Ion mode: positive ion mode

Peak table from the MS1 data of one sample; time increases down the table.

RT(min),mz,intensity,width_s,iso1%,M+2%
3.34,769.426,8.6e3,3,-,-
3.34,846.166,7.7e3,3,-,-
3.34,699.980,4.5e3,2,-,-
3.34,940.070,4.3e3,4,-,-
3.34,846.379,3.8e3,3,-,-
3.34,598.316,3.3e3,3,70,-
3.34,218.977,3.0e3,3,-,-
3.35,845.963,9.7e3,3,-,-
3.35,650.979,5.9e3,3,-,-
3.35,939.970,5.0e3,3,-,-
3.35,651.133,4.5e3,3,-,-
3.35,858.610,2.8e3,3,-,-
3.36,240.150,1.8e4,3,-,-
3.36,712.380,1.1e4,3,114,-
3.36,272.933,1.0e4,9,-,-
3.36,705.387,7.1e3,3,-,-
3.36,833.000,6.3e3,3,-,-
3.36,939.959,6.0e3,6,-,-
3.36,939.736,3.7e3,4,-,-
3.36,534.789,2.2e4,3,-,-
3.36,534.538,1.9e4,3,81,-
3.36,257.975,7.9e3,4,-,-
3.36,536.281,7.5e3,2,59,-
3.36,535.289,7.0e3,3,-,-
3.36,832.799,6.7e3,3,-,-
3.36,833.201,4.5e3,3,-,-
3.36,694.002,4.3e3,2,101,-
3.36,940.185,4.1e3,7,-,-
3.36,725.026,3.2e3,4,106,-
3.36,544.275,3.2e3,3,-,-
3.37,792.389,5.9e3,4,-,-
3.37,832.594,5.8e3,3,25,-
3.37,792.062,3.9e3,4,139,-
3.37,595.046,3.7e3,3,-,-
3.37,871.449,3.7e3,3,-,-
3.37,203.032,2.9e3,3,-,-
3.37,594.546,1.1e4,3,-,-
3.37,792.055,5.4e3,3,99,-
3.37,218.151,5.2e3,11,-,-
3.37,257.135,4.5e3,4,-,-
